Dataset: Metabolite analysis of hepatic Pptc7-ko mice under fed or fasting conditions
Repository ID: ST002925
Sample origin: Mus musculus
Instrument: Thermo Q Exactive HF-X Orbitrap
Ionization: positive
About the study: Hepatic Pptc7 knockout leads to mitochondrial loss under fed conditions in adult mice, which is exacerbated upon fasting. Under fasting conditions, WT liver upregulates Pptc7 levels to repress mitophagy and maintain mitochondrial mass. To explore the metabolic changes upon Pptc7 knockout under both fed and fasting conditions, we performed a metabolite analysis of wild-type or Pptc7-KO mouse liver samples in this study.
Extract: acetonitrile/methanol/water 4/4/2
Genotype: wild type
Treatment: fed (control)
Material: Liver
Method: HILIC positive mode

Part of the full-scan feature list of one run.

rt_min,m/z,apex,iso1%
0.03,123.941,2.6e6,-
0.13,701.408,1.4e6,-
0.13,463.850,3.3e5,-
0.14,122.096,6.9e5,-
0.14,142.122,6.3e5,-
0.14,179.118,2.8e5,-
0.16,192.944,1.2e6,-
0.16,118.086,1.2e6,-
0.20,139.914,2.5e6,-
0.20,164.967,6.0e5,-
0.20,190.020,4.6e5,-
0.21,148.993,3.5e6,-
0.21,146.019,3.1e6,-
0.21,123.055,1.1e6,-
0.21,181.028,6.9e5,-
0.21,158.096,4.3e5,-
0.21,233.971,3.9e5,-
0.26,207.124,3.1e5,-
0.27,160.097,3.9e5,-
0.27,189.970,3.1e5,-
0.28,137.065,6.7e5,-
0.31,166.097,6.7e5,-
0.31,165.113,5.6e5,-
0.32,687.441,4.8e5,-
0.32,447.876,3.8e5,-
0.36,540.306,2.8e5,-
0.43,475.297,2.5e6,30
0.43,694.495,1.0e6,-
0.44,415.211,2.6e6,-
0.44,708.511,2.1e6,-
0.44,504.323,1.7e6,-
0.44,487.297,1.7e6,-
0.44,199.999,1.4e6,8
0.44,524.458,1.4e6,-
0.44,318.300,8.5e5,-
0.44,736.542,3.7e5,-
0.45,920.768,1.3e6,-
0.45,186.995,1.1e6,-
0.45,607.390,1.1e6,-
0.45,136.940,1.1e6,-
0.45,896.767,8.1e5,64
0.45,922.782,7.5e5,60
0.45,894.753,6.8e5,55
0.45,946.783,5.5e5,75
0.45,346.331,3.7e5,-
0.45,246.242,3.0e5,-
0.46,473.102,2.7e6,-
0.46,658.539,2.5e6,-
0.46,337.273,2.3e6,-
0.46,313.273,2.1e6,-
0.46,146.980,1.9e6,-
0.46,872.768,1.6e6,-
0.46,339.289,1.4e6,-
0.46,684.554,1.4e6,-
0.46,212.095,1.3e6,-
0.46,639.495,1.2e6,-
0.46,615.494,1.2e6,-
0.46,874.783,1.2e6,66
0.46,285.221,8.0e5,-
0.46,634.538,7.3e5,-
0.46,202.969,7.1e5,-
0.46,299.200,6.8e5,-
0.46,283.205,5.2e5,-
0.47,427.243,3.5e6,-
0.47,188.056,2.6e6,-
0.47,266.086,5.8e5,-
0.47,336.311,3.1e6,-
0.47,259.169,2.9e6,-
0.47,156.138,1.3e6,-
0.48,390.274,3.5e6,-
0.48,172.079,3.0e6,-
0.48,392.775,2.9e6,-
0.48,130.159,2.4e6,-
0.48,480.245,1.6e6,-
0.48,420.299,1.1e6,-
0.49,393.790,3.6e6,-
0.49,292.201,3.5e6,-
0.49,502.315,3.3e6,-
0.49,375.795,2.8e6,-
0.49,361.235,2.6e6,-
0.49,293.185,2.4e6,-
0.49,96.158,2.2e6,-
0.49,505.410,2.2e6,-
0.49,358.248,2.2e6,-
0.49,96.156,1.9e6,-
0.49,511.312,1.5e6,-
0.49,94.188,1.5e6,-
0.50,234.152,3.4e6,-
0.50,395.200,2.7e6,-
0.50,132.048,2.6e6,-
0.50,116.071,2.5e6,-
0.50,507.271,2.4e6,-
0.50,630.616,2.4e6,-
0.50,435.331,2.1e6,-
0.50,280.249,1.8e6,-
0.50,133.101,1.6e6,-
0.51,319.299,3.0e6,-
0.51,490.321,2.7e6,-
0.51,252.112,2.4e6,-
0.52,150.091,1.7e6,-
0.52,235.148,1.6e6,-
0.52,129.054,3.6e6,-
0.52,147.065,3.6e6,-
0.52,144.081,3.5e6,-
0.52,103.054,3.5e6,-
0.52,415.759,3.4e6,-
0.52,270.242,3.1e6,-
0.52,111.044,3.1e6,-
0.52,411.180,2.8e6,-
0.52,279.122,2.4e6,-
0.52,115.054,2.0e6,-
0.52,138.128,1.8e6,-
0.52,69.034,1.8e6,-
0.52,127.039,1.5e6,-
0.52,98.752,1.4e6,-
0.52,98.754,1.3e6,-
0.53,83.050,2.6e6,-
0.53,85.029,2.3e6,-
0.53,868.373,2.2e6,-
0.53,366.300,2.0e6,-
0.53,550.264,1.8e6,-
0.53,145.101,1.5e6,-
0.53,282.279,1.3e6,-
0.54,446.252,3.7e6,-
0.54,357.172,3.4e6,-
0.54,413.195,2.5e6,-
0.54,501.375,1.8e6,-
0.54,123.080,1.6e6,-
0.54,528.269,1.6e6,-
0.54,502.279,1.4e6,-
0.54,351.322,1.3e6,-
0.55,254.247,3.6e6,-
0.55,120.081,3.0e6,-
0.55,134.096,2.8e6,-
0.55,386.325,2.5e6,-
0.55,392.312,1.9e6,-
0.55,549.303,1.5e6,-
0.55,296.258,1.2e6,-
0.55,384.309,9.2e5,-
0.56,199.990,2.1e6,-
0.56,397.306,7.9e5,-
0.57,95.086,1.3e6,-
0.57,258.206,1.0e6,-
0.57,121.101,8.4e5,-
0.57,123.117,7.2e5,-
0.58,625.518,3.5e6,41
0.58,226.180,3.4e6,-
0.58,431.206,3.3e6,-
0.58,836.542,3.2e6,-
0.58,122.096,3.0e6,-
0.58,658.509,3.0e6,-
0.58,300.289,2.7e6,-
0.58,702.535,2.6e6,-
0.58,448.232,2.4e6,-
0.58,746.561,2.3e6,-
0.58,270.191,2.3e6,-
0.58,511.230,2.3e6,-
0.58,288.017,2.2e6,-
0.58,601.518,2.2e6,48
0.58,603.534,2.1e6,-
0.58,887.562,2.1e6,57
0.58,244.190,2.0e6,-
0.58,812.544,1.9e6,51
0.58,250.111,1.9e6,-
0.58,268.227,1.8e6,-
0.58,514.376,1.5e6,-
0.58,155.118,1.4e6,-
0.58,212.164,1.3e6,-
0.58,165.091,1.3e6,-
0.58,381.310,1.2e6,-
0.58,204.105,1.1e6,-
0.58,109.101,1.1e6,-
0.58,198.185,1.1e6,-
0.58,651.533,1.0e6,53
0.58,156.102,9.9e5,-
0.58,395.241,8.9e5,-
0.58,886.550,7.9e5,-
0.58,181.097,6.9e5,-
0.58,341.304,6.3e5,-
0.58,573.486,4.8e5,-
0.58,517.330,3.7e6,-
0.58,478.262,3.7e6,-
0.58,623.502,3.4e6,52
0.58,283.175,2.8e6,-
0.58,738.505,2.4e6,50
0.58,344.227,2.3e6,-
0.58,432.280,2.2e6,-
0.58,388.252,1.9e6,-
0.58,522.286,1.7e6,-
0.58,299.148,1.6e6,-
0.58,904.589,1.6e6,63
0.58,515.314,1.3e6,-
0.58,649.518,1.1e6,-
0.58,744.551,1.1e6,-
0.58,748.527,8.5e5,-
0.58,327.200,7.8e5,-
0.58,818.568,6.8e5,-
0.58,750.540,6.7e5,-
0.59,256.175,3.1e6,10
0.59,536.264,3.0e6,-
0.59,742.535,2.4e6,45
0.59,476.306,1.8e6,-
0.59,716.521,1.7e6,41
0.59,437.234,1.2e6,-
0.59,226.216,7.2e5,-
0.59,408.285,4.6e5,-
0.60,244.227,2.2e6,-
0.60,349.183,1.8e6,19
0.60,393.209,1.3e6,-
0.60,481.261,1.0e6,-
0.60,525.287,1.0e6,30
0.60,569.313,8.5e5,-
0.60,613.340,6.6e5,-
0.60,383.144,5.1e5,-
0.60,652.411,4.9e5,-
0.60,409.183,4.7e5,-
0.60,657.366,4.0e5,-
0.61,318.300,2.4e6,23
0.61,365.156,1.8e6,21
0.61,277.104,1.7e6,-
0.61,256.299,1.1e6,-
0.61,210.079,1.1e6,-
0.61,346.331,9.9e5,-
0.61,337.104,8.3e5,-
0.61,238.147,6.0e5,-
0.61,362.326,5.1e5,-
0.61,395.167,5.1e5,-
0.61,388.264,3.7e5,-
0.61,906.596,3.3e5,-
0.61,167.048,2.8e5,-
0.62,332.330,3.2e6,24
0.62,554.256,1.6e6,32
0.62,75.045,1.3e6,-
0.62,233.078,1.2e6,-
0.62,294.022,9.9e5,-
0.62,268.998,8.7e5,-
0.62,248.038,3.8e5,-
0.62,260.129,3.7e5,-
0.63,316.211,1.2e6,-
0.63,216.195,8.2e5,-
0.63,212.149,6.5e5,-
0.63,243.120,6.5e5,-
0.63,374.362,4.4e5,-
0.63,878.566,3.7e5,-
0.64,560.262,3.2e6,28
0.64,854.567,3.0e6,43
0.64,199.999,2.5e6,-
0.64,186.995,2.3e6,-
0.64,909.544,1.9e6,51
0.64,165.051,1.5e6,-
0.64,837.546,1.4e6,-
0.64,284.200,1.3e6,23
0.64,576.236,8.1e5,-
0.64,859.528,5.9e5,-
0.64,270.315,5.6e5,-
0.64,284.972,5.5e5,-
0.64,471.306,5.3e5,-
0.64,408.306,4.0e5,-
0.64,293.152,4.0e5,-
0.64,241.025,3.8e5,-
0.64,876.554,3.6e5,-
0.64,830.495,3.6e5,-
0.64,852.399,3.3e5,-
0.64,144.102,3.3e5,-
0.64,645.240,3.1e5,-
0.64,475.269,3.1e5,-
0.64,140.002,3.1e5,-
0.64,544.267,3.0e5,-
0.64,459.177,2.9e5,-
0.64,816.549,2.9e5,-
0.65,181.028,2.6e6,-
0.65,232.061,1.8e6,-
0.65,222.055,7.5e5,-
0.65,168.123,3.8e5,-
0.65,129.102,3.0e5,-
0.65,771.565,2.9e5,-
0.65,376.318,6.2e5,-
0.65,374.302,6.2e5,-
0.65,360.362,4.7e5,-
0.65,778.536,4.4e5,-
0.65,123.081,4.1e5,-
0.66,774.496,3.5e6,-
0.66,762.505,3.4e6,45
0.66,421.316,3.3e6,27
0.66,834.597,3.3e6,56
0.66,810.598,3.1e6,44
0.66,830.567,2.9e6,46
0.66,553.255,2.5e6,-
0.66,828.550,2.2e6,46
0.66,804.552,2.1e6,60
0.66,569.229,2.1e6,-
0.66,461.272,2.0e6,-
0.66,812.516,1.2e6,54
0.66,780.552,1.2e6,45
0.66,808.512,1.0e6,-
0.66,789.467,9.9e5,-
0.66,122.097,9.6e5,-
0.66,858.524,8.2e5,-
0.66,724.526,7.9e5,-
0.66,199.001,7.8e5,-
0.66,457.180,7.1e5,-
0.66,834.525,7.0e5,58
0.66,589.326,5.6e5,44
0.66,852.550,5.5e5,54
0.66,758.567,5.2e5,-
0.66,745.556,4.7e5,-
0.66,802.476,4.5e5,-
0.66,784.483,4.5e5,-
0.66,110.060,4.4e5,-
0.66,257.266,3.9e5,-
0.66,820.582,3.5e5,70
0.66,418.219,3.4e5,-
0.66,736.489,3.3e5,-
0.66,881.512,3.3e5,-
0.66,238.164,3.2e5,-
0.66,284.294,3.2e5,-
0.66,409.162,3.2e5,-
0.66,206.077,3.2e5,-
0.66,752.555,3.1e5,-
0.66,316.284,2.9e5,-
0.66,857.512,2.8e5,-
0.67,788.518,2.7e6,46
0.67,119.060,2.0e6,-
0.67,164.074,1.4e6,-
0.67,638.346,1.3e6,-
0.67,712.300,9.3e5,44
0.67,814.533,8.9e5,51
0.67,653.321,8.3e5,-
0.67,158.964,7.1e5,-
0.67,480.244,4.3e5,-
0.67,136.048,3.0e5,-
0.68,79.990,3.3e6,-
0.68,136.940,9.6e5,-
0.68,122.723,9.1e5,-
0.68,298.168,4.7e5,-
0.69,199.990,1.0e6,-
0.69,202.969,7.5e5,-
0.69,174.938,5.0e5,-
0.69,319.963,4.0e5,-
0.69,81.988,3.3e5,-
0.69,190.912,3.2e5,-
0.70,446.253,2.6e6,28
0.70,539.264,1.2e6,-
0.70,407.301,1.1e6,-
0.70,237.123,4.3e5,-
0.71,708.510,1.6e6,52
0.71,79.042,9.0e5,-
0.71,639.349,4.6e5,-
0.71,636.330,3.1e5,-
0.72,122.721,1.4e6,-
0.72,694.495,5.7e5,-
0.72,123.127,5.6e5,-
0.72,449.348,5.3e5,-
0.72,584.262,4.2e5,-
0.72,122.060,3.1e5,-
0.73,79.022,1.2e6,-
0.73,498.307,8.9e5,-
0.73,528.270,7.2e5,-
0.73,489.318,5.5e5,-
0.73,654.324,5.0e5,-
0.73,550.265,4.1e5,-
0.73,367.022,3.0e5,-
0.73,467.088,2.9e5,-
0.74,114.066,3.0e6,-
0.74,119.060,2.1e6,-
0.74,139.086,6.3e5,-
0.74,125.090,3.5e5,-
0.74,130.065,2.8e5,-
0.75,599.389,1.3e6,33
0.75,86.097,1.3e6,-
0.75,960.540,3.6e5,-
0.76,122.966,3.5e6,-
0.76,81.045,1.4e6,-
0.76,98.072,1.3e6,-
0.76,113.071,1.3e6,-
0.76,120.966,1.2e6,-
0.76,130.159,7.4e5,-
0.76,137.071,4.4e5,-
0.76,259.201,6.4e5,-
0.76,512.503,3.3e5,-
0.76,255.065,3.2e5,-
0.78,294.022,2.0e6,-
0.78,132.102,9.4e5,-
0.78,198.061,3.2e5,-
0.78,228.232,3.2e5,-
0.79,701.408,1.2e6,47
0.79,219.113,1.1e6,-
0.79,247.115,8.5e5,-
0.79,202.086,6.9e5,-
0.79,218.943,3.4e5,-
0.80,726.461,8.6e5,55
0.80,163.086,6.6e5,-
0.80,722.509,6.4e5,-
0.81,253.121,3.4e5,-
0.82,79.022,2.3e6,-
0.82,460.378,4.2e5,-
0.83,721.506,1.3e6,-
0.83,620.437,5.5e5,-
0.83,659.389,4.7e5,-
0.83,179.070,3.9e5,-
